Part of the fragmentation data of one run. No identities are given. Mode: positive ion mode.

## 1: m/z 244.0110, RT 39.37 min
54.939 (773), 56.949 (63), 72.984 (270), 81.115 (31), 83.074 (999), 95.100 (31), 97.108 (31), 102.067 (31), 103.072 (31), 107.048 (30), 113.920 (45), 131.987 (34), 157.939 (43), 159.897 (116), 180.076 (51), 188.068 (67), 197.983 (35), 202.106 (55), 216.046 (105), 226.213 (87)

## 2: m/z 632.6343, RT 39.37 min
252.287 (78), 264.221 (999), 264.706 (32), 282.257 (217), 355.805 (34), 368.374 (48), 369.660 (31), 382.363 (50), 382.912 (108), 396.974 (36), 397.799 (61), 398.986 (36), 424.655 (139), 425.663 (63), 439.708 (65), 440.127 (39), 440.679 (52), 453.773 (44), 467.022 (131), 481.472 (47), 481.879 (116), 508.924 (174), 523.934 (59), 550.932 (245), 614.555 (37)

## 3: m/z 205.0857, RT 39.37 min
54.930 (284), 56.972 (264), 68.893 (129), 87.955 (374), 100.889 (140), 105.975 (197), 106.969 (155), 114.887 (201), 119.000 (235), 119.922 (118), 121.044 (427), 122.095 (789), 124.159 (140), 125.057 (306), 132.165 (173), 132.848 (323), 134.968 (183), 136.064 (218), 147.971 (251), 148.910 (434), 149.956 (999), 164.119 (398), 164.889 (316), 170.936 (156), 177.887 (346), 179.229 (120), 188.236 (517), 190.995 (241)

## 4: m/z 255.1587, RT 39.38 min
56.946 (999), 69.030 (569), 71.036 (388), 81.088 (164), 82.987 (449), 84.952 (223), 95.123 (270), 97.055 (342), 98.989 (218), 107.018 (218), 109.126 (287), 111.125 (206), 114.019 (268), 123.129 (157), 125.088 (173), 133.061 (161), 135.106 (202), 141.971 (242), 143.052 (204), 151.002 (200), 156.974 (234), 171.057 (167), 185.192 (215), 195.158 (442), 199.046 (713), 213.140 (180), 230.777 (164), 237.127 (287)

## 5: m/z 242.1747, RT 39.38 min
56.960 (999), 69.055 (201), 70.097 (210), 81.073 (415), 83.087 (252), 86.098 (465), 88.070 (394), 95.940 (212), 97.972 (261), 109.014 (339), 111.146 (218), 113.965 (210), 122.978 (294), 125.111 (224), 126.042 (195), 136.014 (322), 140.089 (471), 158.040 (219), 169.059 (286), 182.201 (236), 186.175 (250), 187.926 (210), 196.113 (210), 197.071 (200), 200.092 (600), 214.126 (365), 215.809 (190), 224.012 (198)

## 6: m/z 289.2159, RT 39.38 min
54.929 (238), 56.990 (357), 69.017 (228), 71.052 (243), 80.973 (155), 95.001 (227), 98.977 (999), 105.064 (106), 107.137 (156), 109.079 (217), 119.024 (205), 121.107 (452), 135.120 (162), 137.048 (177), 144.993 (138), 147.178 (269), 160.863 (154), 187.004 (143), 197.161 (152), 201.149 (218), 202.959 (111), 215.059 (184), 227.097 (113), 229.110 (546), 233.013 (183), 261.010 (121), 270.957 (115), 271.305 (328)

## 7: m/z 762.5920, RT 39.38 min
184.024 (999), 185.017 (268), 186.004 (112)

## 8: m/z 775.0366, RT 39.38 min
184.116 (106), 221.152 (54), 314.324 (551), 315.286 (999), 383.768 (180), 398.716 (42), 425.831 (189), 440.944 (53), 467.921 (260), 482.765 (80), 483.129 (51), 508.958 (64), 509.883 (392), 513.672 (53), 514.062 (103), 514.937 (53), 520.916 (46), 526.009 (70), 536.883 (52), 541.718 (113), 542.046 (113), 551.927 (72), 563.910 (72), 577.995 (142), 590.928 (71), 605.009 (172), 714.845 (138), 715.197 (118)

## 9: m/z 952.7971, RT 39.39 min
80.966 (466), 87.021 (327), 100.081 (999), 201.154 (325), 287.017 (325), 359.171 (544), 377.911 (362), 468.341 (300), 535.472 (284), 542.390 (458), 554.252 (544), 561.473 (338), 615.750 (419), 621.282 (575), 624.667 (443), 626.522 (297), 628.612 (597), 635.726 (309), 640.802 (310), 696.571 (336), 713.139 (288), 723.695 (957), 783.726 (298), 800.823 (315), 808.809 (629), 820.742 (650), 867.802 (347), 916.819 (372)

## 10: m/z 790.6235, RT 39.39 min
86.020 (57), 184.047 (999), 185.049 (278), 186.040 (111), 493.406 (39), 607.481 (40), 731.585 (68)

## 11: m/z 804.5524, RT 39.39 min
142.031 (68), 146.945 (225), 184.065 (193), 495.333 (189), 551.338 (267), 599.594 (71), 607.447 (378), 621.196 (75), 621.588 (999), 622.191 (57), 663.530 (137), 745.484 (484)

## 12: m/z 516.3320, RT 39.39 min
88.121 (43), 89.071 (33), 102.097 (999), 119.021 (259), 135.058 (53), 251.181 (39), 327.223 (128), 355.272 (150), 404.190 (69), 415.382 (50), 443.521 (45), 460.373 (38), 498.297 (93)

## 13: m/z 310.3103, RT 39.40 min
56.993 (197), 58.984 (472), 60.040 (86), 80.936 (127), 83.093 (174), 84.952 (166), 85.933 (73), 96.998 (414), 101.077 (999), 107.088 (139), 109.105 (92), 111.013 (146), 121.077 (95), 122.891 (109), 123.919 (196), 125.087 (125), 135.016 (85), 139.182 (79), 149.139 (89), 150.871 (81), 214.252 (111), 222.098 (109), 250.194 (76), 265.168 (261), 268.027 (106), 275.073 (94), 292.120 (91), 293.260 (203)

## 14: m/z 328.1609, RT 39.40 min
56.904 (56), 68.975 (55), 70.890 (47), 73.072 (71), 99.040 (168), 123.151 (35), 152.967 (34), 215.073 (31), 221.127 (809), 224.976 (395), 226.883 (72), 229.936 (37), 234.030 (55), 239.115 (999), 243.920 (33), 268.095 (40), 300.105 (32)

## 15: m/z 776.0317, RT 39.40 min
184.140 (114), 315.249 (188), 316.382 (220), 385.024 (259), 399.759 (113), 400.761 (200), 425.854 (135), 426.764 (504), 427.136 (146), 441.781 (255), 468.883 (626), 480.145 (84), 483.831 (313), 495.734 (170), 510.913 (999), 514.882 (599), 525.762 (85), 526.966 (337), 537.859 (84), 542.911 (511), 552.867 (210), 564.904 (155), 578.861 (582), 591.817 (275), 606.060 (491), 611.012 (121), 715.755 (136), 716.106 (343)

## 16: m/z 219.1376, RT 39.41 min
44.907 (131), 45.917 (32), 54.959 (125), 58.894 (44), 69.958 (40), 83.065 (164), 83.987 (89), 100.012 (999), 101.081 (98), 102.107 (33), 110.982 (192), 112.071 (204), 113.976 (40), 123.005 (44), 128.108 (38), 128.976 (63), 130.112 (32), 134.044 (37), 154.949 (167), 156.028 (405), 162.052 (42), 172.939 (58), 173.985 (176), 200.077 (54), 203.051 (53)

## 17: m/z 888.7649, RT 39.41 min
135.131 (59), 146.970 (65), 173.075 (68), 184.159 (69), 203.129 (54), 219.084 (54), 239.185 (50), 240.235 (72), 341.134 (45), 427.124 (55), 486.450 (46), 504.584 (86), 551.085 (65), 577.541 (416), 578.591 (881), 579.031 (48), 579.690 (999), 603.647 (65), 617.566 (63), 622.426 (98), 622.754 (145), 664.374 (60), 734.401 (82), 746.394 (82), 805.652 (186), 831.555 (46), 832.745 (54), 844.611 (66)

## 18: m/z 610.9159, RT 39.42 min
73.018 (57), 91.007 (121), 167.033 (89), 168.127 (53), 221.020 (202), 239.085 (207), 240.116 (135), 285.222 (60), 285.880 (143), 296.083 (45), 299.084 (94), 300.138 (93), 345.152 (45), 355.082 (740), 356.127 (999), 372.167 (91), 374.040 (57), 378.754 (52), 399.868 (45), 416.026 (57), 420.803 (44), 427.016 (75), 441.979 (63), 468.899 (153), 510.810 (88), 511.251 (99), 514.733 (121), 578.334 (47)

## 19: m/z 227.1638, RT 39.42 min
54.978 (999), 73.025 (197), 209.142 (31)

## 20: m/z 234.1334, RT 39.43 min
54.999 (92), 57.021 (77), 71.033 (69), 89.041 (147), 99.001 (57), 101.018 (153), 111.087 (493), 117.082 (43), 122.022 (111), 129.072 (70), 133.870 (37), 146.921 (130), 150.062 (46), 155.076 (590), 173.055 (999), 174.103 (41), 177.876 (43), 192.130 (64), 198.915 (87), 203.944 (40), 217.096 (751)

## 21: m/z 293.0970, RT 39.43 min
57.007 (107), 58.972 (82), 66.941 (37), 71.103 (56), 80.989 (45), 82.970 (34), 93.106 (37), 101.115 (617), 102.129 (45), 107.104 (37), 109.072 (57), 121.050 (46), 123.049 (999), 126.986 (39), 135.014 (41), 137.104 (42), 149.013 (139), 163.064 (50), 177.169 (40), 181.115 (48), 191.024 (43), 193.109 (34), 197.074 (102), 209.046 (47), 225.132 (37), 237.077 (64), 247.057 (36), 275.333 (34)

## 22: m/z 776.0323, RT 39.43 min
358.846 (199), 386.714 (423), 400.995 (153), 401.734 (217), 426.868 (173), 428.840 (705), 442.891 (113), 443.692 (317), 469.882 (188), 470.897 (777), 474.669 (131), 485.936 (266), 497.885 (138), 511.802 (177), 512.859 (999), 516.755 (649), 528.804 (187), 539.919 (116), 543.971 (115), 544.880 (829), 554.889 (229), 565.630 (128), 566.173 (127), 580.958 (445), 593.814 (155), 594.245 (137), 608.045 (396), 718.041 (718)

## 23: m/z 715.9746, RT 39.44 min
356.751 (364), 382.856 (65), 384.786 (999), 398.732 (77), 399.729 (285), 400.732 (136), 401.249 (76), 425.733 (93), 426.870 (858), 440.836 (80), 441.705 (389), 467.715 (117), 468.863 (649), 472.798 (91), 483.876 (378), 484.717 (116), 495.740 (115), 510.933 (921), 514.868 (426), 515.907 (157), 521.877 (87), 536.960 (140), 542.911 (309), 563.878 (129), 564.833 (198), 579.019 (612), 591.946 (237), 606.048 (453)

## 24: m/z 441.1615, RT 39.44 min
81.079 (33), 99.103 (999), 159.081 (50), 181.062 (43), 352.128 (264), 356.666 (50), 357.044 (32), 370.925 (51), 381.265 (54)

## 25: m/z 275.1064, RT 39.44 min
56.943 (210), 58.916 (47), 68.971 (50), 70.983 (59), 81.008 (82), 85.109 (72), 95.056 (174), 105.084 (999), 109.061 (126), 111.038 (86), 121.069 (163), 123.052 (403), 133.013 (68), 147.056 (149), 148.950 (137), 155.093 (49), 163.202 (59), 165.130 (103), 173.054 (62), 175.132 (111), 177.157 (53), 197.057 (528), 201.227 (106), 204.895 (54), 215.084 (94), 219.238 (46), 247.028 (61), 257.187 (313)

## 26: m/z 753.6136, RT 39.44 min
86.067 (32), 184.042 (999), 184.987 (269), 186.002 (102), 570.521 (62)

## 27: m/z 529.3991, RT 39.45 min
86.113 (41), 104.090 (718), 183.778 (45), 184.130 (999), 511.439 (229)

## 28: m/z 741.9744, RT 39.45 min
109.134 (98), 184.125 (202), 354.686 (83), 382.718 (120), 397.710 (178), 398.713 (323), 410.723 (456), 424.666 (103), 425.951 (254), 426.986 (72), 452.860 (319), 467.251 (120), 467.654 (162), 468.013 (204), 481.685 (90), 483.129 (80), 494.849 (607), 509.286 (113), 509.852 (952), 512.923 (94), 523.827 (180), 536.848 (999), 537.161 (618), 537.621 (101), 576.880 (169), 618.882 (869), 699.945 (67), 741.980 (887)

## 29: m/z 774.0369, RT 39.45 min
149.003 (186), 184.169 (190), 221.119 (278), 222.145 (175), 224.977 (340), 239.063 (539), 240.106 (228), 295.111 (217), 296.097 (233), 299.136 (275), 353.767 (231), 368.951 (229), 381.783 (219), 397.725 (173), 423.740 (454), 438.824 (202), 465.713 (319), 466.100 (142), 507.948 (999), 511.881 (220), 512.731 (140), 539.804 (394), 561.676 (163), 576.007 (302), 589.083 (189), 603.093 (308), 649.522 (151), 713.008 (649)

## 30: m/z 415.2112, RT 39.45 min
71.078 (43), 72.945 (32), 73.977 (50), 90.990 (50), 119.144 (999), 120.051 (622), 128.988 (36), 135.130 (54), 202.151 (35), 345.761 (88)

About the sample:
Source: Homo sapiens
MS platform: Orbitrap Eclipse
Sample: method: MS/MS in quadrupole linear ion trap; material: plasma (NIST SRM 1950 reference material)
Dataset: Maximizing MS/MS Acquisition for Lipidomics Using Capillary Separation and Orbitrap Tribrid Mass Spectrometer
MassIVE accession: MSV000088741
